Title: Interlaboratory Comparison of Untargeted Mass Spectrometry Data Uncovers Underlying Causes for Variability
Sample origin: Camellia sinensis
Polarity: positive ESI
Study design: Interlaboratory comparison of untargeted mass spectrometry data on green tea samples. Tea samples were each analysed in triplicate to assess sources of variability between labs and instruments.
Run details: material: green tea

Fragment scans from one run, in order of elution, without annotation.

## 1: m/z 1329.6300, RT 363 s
{"msms": [[625.156, 1.00], [626.165, 0.23], [727.414, 0.58], [728.419, 0.39], [729.419, 0.09]]}

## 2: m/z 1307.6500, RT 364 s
{"msms": [[131.050, 0.37], [163.061, 0.30], [201.128, 0.19], [295.103, 0.24], [307.081, 0.19], [339.093, 0.50], [401.321, 0.16], [407.330, 0.16], [419.330, 0.48], [437.341, 0.20], [537.373, 0.48], [538.377, 0.23], [555.384, 1.00], [556.388, 0.38], [585.392, 0.19], [627.406, 0.18], [731.414, 0.56], [732.419, 0.27]]}

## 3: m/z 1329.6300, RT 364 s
{"msms": [[625.159, 1.00], [626.166, 0.23], [627.167, 0.08], [727.417, 0.61], [728.420, 0.28], [729.425, 0.08]]}

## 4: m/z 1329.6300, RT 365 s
{"msms": [[343.059, 0.08], [625.158, 1.00], [626.161, 0.30], [727.415, 0.62], [728.428, 0.22]]}

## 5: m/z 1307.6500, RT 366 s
{"msms": [[131.050, 0.48], [163.061, 0.87], [295.100, 0.28], [309.080, 0.39], [339.090, 0.86], [419.332, 0.91], [420.336, 0.26], [421.342, 0.23], [437.342, 0.31], [479.351, 0.30], [537.372, 0.66], [538.381, 0.30], [555.381, 1.00], [556.384, 0.27], [627.407, 0.25], [628.406, 0.40], [687.431, 0.23], [731.418, 0.49]]}

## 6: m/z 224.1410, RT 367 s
{"msms": [[58.067, 0.04], [60.078, 0.02], [79.054, 0.04], [91.055, 0.03], [93.070, 0.26], [94.072, 0.04], [100.116, 0.05], [101.950, 0.05], [119.049, 0.04], [121.065, 0.24], [122.074, 0.02], [136.930, 0.03], [138.976, 0.05], [165.055, 1.00], [166.059, 0.05]]}

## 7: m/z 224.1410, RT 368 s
{"msms": [[58.066, 0.03], [60.081, 0.04], [79.055, 0.06], [91.057, 0.04], [93.070, 0.38], [94.074, 0.05], [100.112, 0.11], [101.951, 0.05], [102.924, 0.04], [119.051, 0.03], [121.065, 0.35], [122.070, 0.03], [137.964, 0.02], [138.971, 0.03], [143.119, 0.03], [165.056, 1.00], [166.060, 0.14]]}

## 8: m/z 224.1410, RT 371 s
{"msms": [[58.064, 0.03], [60.079, 0.02], [79.055, 0.06], [91.054, 0.03], [93.070, 0.32], [94.074, 0.03], [97.971, 0.03], [100.112, 0.05], [101.950, 0.07], [102.926, 0.04], [109.101, 0.02], [119.049, 0.04], [121.065, 0.30], [122.068, 0.04], [137.965, 0.02], [138.971, 0.03], [165.055, 1.00], [166.059, 0.10]]}

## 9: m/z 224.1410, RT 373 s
{"msms": [[58.065, 0.03], [79.055, 0.11], [91.053, 0.05], [93.071, 0.35], [97.947, 0.03], [99.930, 0.02], [100.113, 0.07], [101.950, 0.08], [119.049, 0.04], [121.065, 0.26], [122.069, 0.03], [137.964, 0.03], [138.974, 0.04], [140.973, 0.02], [141.931, 0.02], [143.119, 0.02], [165.056, 1.00], [166.059, 0.12]]}

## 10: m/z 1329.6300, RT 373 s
{"msms": [[131.053, 0.13], [419.333, 0.10], [437.338, 0.20], [498.217, 0.16], [567.355, 0.10], [625.123, 0.08], [625.161, 0.78], [626.051, 0.08], [626.156, 0.30], [645.419, 0.12], [727.422, 1.00], [728.411, 0.42], [728.449, 0.18], [729.444, 0.09], [1079.998, 0.08], [1101.432, 0.09], [1232.502, 0.13], [1323.142, 0.09]]}

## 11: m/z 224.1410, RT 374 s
{"msms": [[58.065, 0.03], [60.081, 0.06], [79.055, 0.08], [93.071, 0.29], [94.075, 0.05], [100.114, 0.05], [101.951, 0.06], [119.049, 0.05], [120.052, 0.02], [121.065, 0.21], [138.968, 0.02], [165.055, 1.00], [166.058, 0.13], [182.963, 0.04]]}

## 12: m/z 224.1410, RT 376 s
{"msms": [[60.081, 0.04], [77.039, 0.02], [79.054, 0.08], [93.070, 0.32], [100.112, 0.04], [101.950, 0.08], [119.049, 0.03], [121.064, 0.28], [122.066, 0.03], [141.932, 0.03], [165.056, 1.00], [166.057, 0.09]]}

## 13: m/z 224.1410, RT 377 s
{"msms": [[58.065, 0.03], [60.081, 0.02], [79.054, 0.07], [93.070, 0.23], [94.074, 0.03], [99.969, 0.03], [100.112, 0.05], [101.950, 0.07], [119.050, 0.04], [121.064, 0.20], [122.069, 0.02], [137.965, 0.04], [138.972, 0.02], [165.055, 1.00], [166.057, 0.07]]}

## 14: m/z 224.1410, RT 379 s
{"msms": [[58.067, 0.03], [60.081, 0.03], [79.054, 0.10], [83.085, 0.02], [93.070, 0.31], [100.112, 0.03], [101.951, 0.06], [102.926, 0.03], [119.048, 0.05], [121.064, 0.23], [137.967, 0.02], [138.971, 0.03], [139.969, 0.02], [141.935, 0.02], [165.055, 1.00], [166.057, 0.11], [166.073, 0.04], [182.960, 0.03]]}

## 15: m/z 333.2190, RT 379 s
{"msms": [[81.071, 0.17], [109.100, 0.11], [123.113, 0.10], [124.115, 0.11], [136.053, 0.50], [165.133, 0.11], [179.081, 0.09], [195.101, 0.09], [232.870, 0.35], [234.872, 0.18], [235.132, 0.15], [242.141, 0.21], [245.876, 0.16], [250.878, 0.45], [251.123, 0.12], [252.883, 1.00], [254.877, 0.32], [319.263, 0.16]]}

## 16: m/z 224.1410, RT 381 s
{"msms": [[58.065, 0.03], [60.082, 0.02], [79.055, 0.06], [91.054, 0.02], [93.070, 0.30], [100.113, 0.06], [101.950, 0.05], [119.050, 0.05], [121.065, 0.29], [122.070, 0.02], [143.117, 0.02], [165.056, 1.00], [166.059, 0.10], [182.963, 0.04]]}

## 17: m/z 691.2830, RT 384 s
{"msms": [[184.075, 1.00], [676.419, 0.52]]}

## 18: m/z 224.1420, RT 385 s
{"msms": [[58.065, 0.03], [77.039, 0.03], [79.055, 0.04], [93.071, 0.33], [97.945, 0.02], [99.971, 0.02], [100.113, 0.07], [101.950, 0.05], [102.926, 0.03], [119.049, 0.07], [121.066, 0.33], [137.967, 0.04], [138.974, 0.04], [142.977, 0.03], [165.055, 1.00], [166.059, 0.11], [167.063, 0.03], [182.962, 0.02]]}

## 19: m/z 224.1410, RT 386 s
{"msms": [[58.064, 0.03], [79.055, 0.06], [93.071, 0.32], [99.970, 0.03], [100.113, 0.05], [101.951, 0.09], [102.927, 0.03], [119.051, 0.02], [121.066, 0.21], [122.071, 0.06], [137.966, 0.05], [138.971, 0.04], [142.975, 0.02], [165.055, 1.00], [165.089, 0.02], [166.059, 0.15], [186.187, 0.05]]}

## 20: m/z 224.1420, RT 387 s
{"msms": [[58.065, 0.03], [60.081, 0.03], [79.054, 0.10], [93.070, 0.28], [100.112, 0.04], [101.951, 0.11], [102.925, 0.04], [109.103, 0.02], [119.046, 0.03], [121.066, 0.30], [122.069, 0.03], [165.056, 1.00], [166.059, 0.16], [182.960, 0.04]]}

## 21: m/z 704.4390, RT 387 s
{"msms": [[155.119, 0.02], [169.189, 0.03], [184.074, 1.00], [185.079, 0.05], [185.095, 0.02], [407.329, 0.03], [686.404, 0.02], [688.422, 0.17], [689.417, 0.10], [689.457, 0.03], [690.431, 0.19]]}

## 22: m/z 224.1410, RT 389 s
{"msms": [[58.066, 0.04], [79.054, 0.09], [93.070, 0.27], [100.113, 0.04], [101.950, 0.08], [119.050, 0.06], [121.066, 0.31], [125.099, 0.03], [137.962, 0.03], [138.970, 0.03], [165.055, 1.00], [166.058, 0.14], [182.962, 0.02]]}

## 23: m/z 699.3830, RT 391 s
{"msms": [[699.273, 0.01], [699.356, 1.00]]}

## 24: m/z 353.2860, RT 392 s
{"msms": [[81.071, 0.09], [93.070, 0.07], [95.087, 0.08], [109.102, 0.09], [121.101, 0.08], [123.117, 0.14], [135.119, 0.13], [147.118, 0.07], [149.133, 0.11], [159.118, 0.10], [161.136, 0.08], [163.149, 0.13], [187.148, 0.07], [243.210, 0.24], [261.221, 1.00], [262.226, 0.25], [263.229, 0.07], [335.260, 0.08]]}

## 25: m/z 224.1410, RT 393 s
{"msms": [[79.056, 0.08], [93.070, 0.31], [94.076, 0.04], [97.973, 0.03], [100.111, 0.03], [101.949, 0.05], [119.052, 0.04], [121.065, 0.24], [122.069, 0.03], [137.965, 0.03], [143.116, 0.03], [165.055, 1.00], [166.058, 0.13], [210.073, 0.03]]}

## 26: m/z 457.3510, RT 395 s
{"msms": [[109.107, 0.10], [139.041, 1.00], [159.115, 0.09], [245.149, 0.10], [261.152, 0.20], [263.165, 0.12], [289.068, 0.09], [317.170, 0.08], [325.213, 0.10], [327.227, 0.09], [343.225, 0.35], [355.228, 0.59], [356.227, 0.19], [421.311, 0.13], [439.322, 0.57], [440.323, 0.30], [441.325, 0.26], [443.344, 0.08]]}

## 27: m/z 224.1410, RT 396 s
{"msms": [[58.063, 0.03], [79.057, 0.09], [93.070, 0.31], [100.112, 0.07], [101.949, 0.04], [119.050, 0.03], [120.057, 0.02], [121.065, 0.26], [122.071, 0.03], [137.964, 0.03], [165.055, 1.00], [166.059, 0.07], [167.061, 0.04], [182.964, 0.03]]}

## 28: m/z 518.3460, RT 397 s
{"msms": [[86.096, 0.02], [104.108, 0.56], [105.111, 0.03], [184.074, 1.00], [185.077, 0.08], [258.110, 0.03], [335.256, 0.02], [500.314, 0.26], [501.316, 0.10]]}

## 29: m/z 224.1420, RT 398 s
{"msms": [[58.065, 0.02], [60.080, 0.02], [79.055, 0.08], [93.071, 0.27], [94.072, 0.06], [100.112, 0.05], [101.952, 0.06], [119.048, 0.05], [121.066, 0.34], [123.116, 0.02], [137.965, 0.04], [141.936, 0.03], [165.056, 1.00], [166.058, 0.07], [182.961, 0.02]]}

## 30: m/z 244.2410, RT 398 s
{"msms": [[57.069, 0.08], [62.061, 0.80], [63.062, 0.03], [71.087, 0.08], [81.071, 0.04], [83.087, 0.06], [85.102, 0.10], [95.087, 0.12], [97.100, 0.04], [109.103, 0.12], [123.116, 0.09], [124.087, 0.06], [164.927, 0.05], [165.165, 0.04], [183.174, 0.25], [226.217, 0.32], [227.201, 1.00], [228.203, 0.14]]}

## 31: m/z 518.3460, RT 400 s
{"msms": [[104.108, 0.40], [153.090, 0.10], [155.110, 0.09], [171.104, 0.11], [175.149, 0.14], [184.073, 1.00], [189.167, 0.13], [245.141, 0.14], [326.171, 0.10], [327.238, 0.09], [327.257, 0.19], [335.257, 0.36], [419.330, 0.18], [500.303, 0.12], [501.316, 0.15], [502.258, 0.10], [511.761, 0.11], [518.354, 0.26]]}

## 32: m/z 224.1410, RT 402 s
{"msms": [[60.081, 0.05], [79.054, 0.10], [83.085, 0.03], [93.070, 0.41], [94.074, 0.05], [100.113, 0.06], [101.951, 0.07], [102.931, 0.03], [119.051, 0.05], [121.065, 0.31], [122.069, 0.02], [137.969, 0.04], [165.056, 1.00], [166.059, 0.13], [167.062, 0.03], [182.962, 0.03]]}

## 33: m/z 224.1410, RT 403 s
{"msms": [[58.066, 0.03], [77.039, 0.02], [79.055, 0.12], [91.054, 0.02], [93.071, 0.32], [100.114, 0.05], [101.950, 0.05], [102.927, 0.03], [119.052, 0.03], [121.066, 0.28], [141.944, 0.03], [165.056, 1.00], [166.057, 0.12], [182.966, 0.02]]}

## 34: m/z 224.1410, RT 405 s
{"msms": [[58.065, 0.02], [79.054, 0.06], [91.054, 0.02], [93.071, 0.32], [99.967, 0.03], [100.113, 0.03], [101.949, 0.06], [109.099, 0.03], [119.048, 0.05], [121.066, 0.20], [122.069, 0.04], [137.965, 0.03], [165.055, 1.00], [166.060, 0.09], [182.965, 0.05]]}

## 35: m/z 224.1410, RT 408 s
{"msms": [[58.066, 0.05], [60.080, 0.02], [79.055, 0.07], [91.055, 0.03], [93.070, 0.36], [94.075, 0.05], [100.113, 0.06], [101.950, 0.08], [119.049, 0.06], [121.066, 0.31], [122.069, 0.04], [136.927, 0.03], [141.938, 0.04], [143.119, 0.03], [165.055, 1.00], [166.059, 0.08], [179.132, 0.02], [182.963, 0.03]]}

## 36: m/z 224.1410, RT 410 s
{"msms": [[58.064, 0.03], [77.039, 0.02], [79.054, 0.08], [83.087, 0.05], [91.055, 0.05], [93.070, 0.45], [94.072, 0.04], [100.113, 0.05], [101.948, 0.05], [102.926, 0.03], [119.050, 0.06], [121.066, 0.36], [122.069, 0.03], [141.937, 0.03], [165.055, 1.00], [166.061, 0.10], [182.962, 0.03], [186.188, 0.02]]}

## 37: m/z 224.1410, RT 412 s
{"msms": [[58.064, 0.05], [60.080, 0.03], [79.054, 0.06], [91.055, 0.04], [93.070, 0.40], [94.072, 0.03], [99.972, 0.04], [100.113, 0.05], [101.951, 0.08], [102.928, 0.04], [119.047, 0.10], [121.065, 0.39], [137.965, 0.03], [141.942, 0.04], [143.960, 0.03], [165.055, 1.00], [166.060, 0.10], [182.965, 0.06]]}

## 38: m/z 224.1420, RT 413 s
{"msms": [[58.065, 0.07], [60.082, 0.06], [77.040, 0.02], [79.054, 0.10], [91.052, 0.04], [93.071, 0.33], [99.969, 0.04], [100.114, 0.08], [101.952, 0.04], [102.927, 0.02], [119.049, 0.05], [121.066, 0.29], [122.069, 0.04], [137.965, 0.05], [141.937, 0.06], [165.056, 1.00], [166.059, 0.17], [184.927, 0.02]]}

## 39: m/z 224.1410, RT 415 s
{"msms": [[58.065, 0.03], [60.081, 0.04], [77.039, 0.02], [79.055, 0.07], [91.055, 0.03], [93.071, 0.26], [94.075, 0.04], [100.113, 0.05], [101.952, 0.05], [119.052, 0.03], [121.065, 0.23], [138.974, 0.04], [165.056, 1.00], [166.058, 0.10], [182.959, 0.04]]}

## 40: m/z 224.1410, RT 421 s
{"msms": [[60.081, 0.03], [79.055, 0.06], [91.052, 0.03], [93.070, 0.38], [94.074, 0.04], [100.113, 0.03], [101.951, 0.09], [103.055, 0.02], [119.050, 0.05], [121.067, 0.39], [122.068, 0.02], [138.976, 0.05], [141.934, 0.02], [165.055, 1.00], [166.058, 0.10], [171.053, 0.03], [182.967, 0.04], [207.037, 0.02]]}

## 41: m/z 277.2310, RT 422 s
{"msms": [[79.055, 0.19], [81.070, 0.26], [93.070, 0.35], [95.086, 0.21], [107.087, 0.31], [109.101, 0.15], [121.102, 0.55], [127.073, 0.14], [133.103, 0.15], [135.117, 0.74], [136.124, 0.12], [147.119, 0.12], [149.134, 0.36], [154.902, 0.11], [177.921, 0.14], [195.931, 1.00], [197.927, 0.31], [201.045, 0.20]]}

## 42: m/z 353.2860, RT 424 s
{"msms": [[81.070, 0.08], [93.071, 0.07], [95.086, 0.12], [109.102, 0.15], [121.101, 0.09], [123.117, 0.12], [131.087, 0.06], [135.118, 0.16], [137.133, 0.08], [145.102, 0.09], [149.134, 0.13], [163.147, 0.07], [173.133, 0.09], [243.211, 0.23], [261.222, 1.00], [262.225, 0.21], [279.231, 0.07], [335.257, 0.13]]}

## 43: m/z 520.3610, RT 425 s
{"msms": [[104.108, 0.61], [105.110, 0.03], [184.074, 1.00], [185.076, 0.06], [258.112, 0.03], [337.276, 0.03], [481.330, 0.03], [502.329, 0.25], [503.333, 0.08]]}

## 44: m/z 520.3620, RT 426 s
{"msms": [[104.108, 0.62], [105.111, 0.03], [184.074, 1.00], [185.077, 0.06], [258.112, 0.03], [481.331, 0.13], [482.330, 0.04], [502.328, 0.25], [503.334, 0.08]]}

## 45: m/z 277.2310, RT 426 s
{"msms": [[79.055, 0.21], [81.071, 0.21], [93.071, 0.57], [95.086, 0.22], [107.086, 0.40], [109.101, 0.28], [119.088, 0.20], [121.103, 0.55], [133.101, 0.27], [135.118, 1.00], [147.118, 0.18], [149.132, 0.56], [154.904, 0.20], [161.133, 0.19], [177.921, 0.23], [195.931, 0.73], [197.927, 0.27], [201.046, 0.18]]}

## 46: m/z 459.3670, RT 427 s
{"msms": [[139.040, 0.26], [263.164, 0.20], [301.192, 0.05], [321.209, 0.05], [337.114, 1.00], [338.120, 0.18], [339.110, 0.08], [339.230, 0.05], [355.113, 0.08], [355.133, 0.10], [378.146, 0.19], [406.323, 0.04], [423.327, 0.33], [424.329, 0.13], [441.338, 0.36], [442.333, 0.18], [443.351, 0.10], [444.356, 0.06]]}

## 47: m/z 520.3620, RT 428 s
{"msms": [[104.107, 0.57], [105.111, 0.04], [125.102, 0.04], [151.112, 0.03], [184.073, 1.00], [185.075, 0.09], [227.129, 0.04], [245.143, 0.04], [343.126, 0.04], [354.181, 0.04], [382.161, 0.05], [479.307, 0.07], [480.325, 0.04], [481.329, 0.35], [482.324, 0.13], [483.347, 0.04], [502.332, 0.21], [503.336, 0.08]]}

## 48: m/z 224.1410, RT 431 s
{"msms": [[58.064, 0.06], [60.083, 0.02], [79.054, 0.07], [80.057, 0.03], [91.053, 0.02], [93.071, 0.42], [94.074, 0.03], [100.112, 0.04], [101.950, 0.05], [119.049, 0.05], [120.055, 0.03], [121.066, 0.25], [122.069, 0.03], [165.055, 1.00], [166.059, 0.06], [171.104, 0.03], [207.032, 0.03]]}

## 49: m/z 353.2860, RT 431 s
{"msms": [[81.071, 0.07], [95.086, 0.10], [107.086, 0.05], [109.102, 0.10], [121.101, 0.10], [123.117, 0.11], [131.087, 0.06], [135.117, 0.13], [149.133, 0.11], [159.117, 0.07], [161.134, 0.06], [163.148, 0.10], [173.133, 0.10], [187.149, 0.08], [243.211, 0.21], [261.222, 1.00], [262.225, 0.23], [335.260, 0.09]]}

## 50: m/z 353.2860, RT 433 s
{"msms": [[81.070, 0.09], [95.087, 0.10], [107.086, 0.06], [109.102, 0.11], [121.102, 0.09], [123.118, 0.11], [133.102, 0.06], [135.117, 0.13], [149.134, 0.14], [159.118, 0.11], [161.134, 0.07], [163.149, 0.09], [173.134, 0.11], [187.149, 0.07], [243.211, 0.24], [261.222, 1.00], [262.225, 0.20], [335.259, 0.09]]}

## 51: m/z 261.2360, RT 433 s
{"msms": [[93.071, 0.17], [95.087, 0.19], [107.087, 0.17], [118.917, 0.07], [121.103, 0.29], [131.084, 0.07], [133.100, 0.16], [135.119, 0.38], [136.931, 1.00], [140.925, 0.12], [145.104, 0.12], [147.123, 0.07], [149.128, 0.11], [149.136, 0.25], [163.151, 0.13], [175.148, 0.14], [243.213, 0.35], [244.213, 0.09]]}

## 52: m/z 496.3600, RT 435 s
{"msms": [[184.074, 1.00], [185.078, 0.05], [325.240, 0.10], [478.333, 0.02]]}

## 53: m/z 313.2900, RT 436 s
{"msms": [[57.070, 0.23], [67.053, 0.12], [71.087, 0.49], [81.070, 0.29], [83.086, 0.38], [85.102, 0.60], [95.086, 1.00], [97.101, 0.33], [109.102, 0.45], [111.118, 0.13], [123.119, 0.11], [136.932, 0.60], [137.132, 0.18], [187.112, 0.27], [234.909, 0.65], [239.237, 0.37], [257.249, 0.70], [258.252, 0.14]]}

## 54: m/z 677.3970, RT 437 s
{"msms": [[677.372, 1.00], [677.441, 0.02]]}

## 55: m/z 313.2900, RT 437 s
{"msms": [[57.070, 0.12], [71.088, 0.26], [81.071, 0.16], [85.102, 0.28], [89.058, 0.11], [95.087, 0.39], [96.088, 0.11], [97.100, 0.19], [109.101, 0.11], [123.121, 0.16], [136.932, 0.79], [187.115, 0.19], [216.899, 0.09], [234.908, 1.00], [239.229, 0.12], [239.245, 0.09], [257.247, 0.45], [258.251, 0.10]]}

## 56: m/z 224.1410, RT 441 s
{"msms": [[58.065, 0.02], [79.055, 0.08], [91.051, 0.02], [93.071, 0.30], [100.111, 0.04], [101.954, 0.04], [102.926, 0.03], [119.050, 0.09], [121.065, 0.28], [122.069, 0.02], [125.096, 0.03], [137.965, 0.02], [141.936, 0.03], [165.056, 1.00], [166.059, 0.11], [182.962, 0.02]]}

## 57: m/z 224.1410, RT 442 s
{"msms": [[60.081, 0.04], [79.055, 0.06], [93.071, 0.30], [100.113, 0.04], [101.950, 0.03], [102.929, 0.02], [119.052, 0.03], [121.066, 0.26], [122.070, 0.03], [141.935, 0.03], [143.115, 0.03], [165.056, 1.00], [166.059, 0.07], [182.958, 0.02]]}

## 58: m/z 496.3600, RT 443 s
{"msms": [[104.108, 0.62], [105.111, 0.04], [184.074, 1.00], [185.077, 0.06], [258.110, 0.03], [313.275, 0.03], [478.328, 0.27], [479.331, 0.08]]}

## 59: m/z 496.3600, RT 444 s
{"msms": [[104.108, 0.60], [105.111, 0.04], [184.074, 1.00], [185.077, 0.06], [258.111, 0.03], [313.274, 0.03], [478.329, 0.27], [479.332, 0.07]]}

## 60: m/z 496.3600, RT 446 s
{"msms": [[104.108, 0.56], [105.111, 0.04], [184.074, 1.00], [185.078, 0.06], [258.110, 0.03], [313.276, 0.04], [478.329, 0.27], [479.332, 0.08]]}
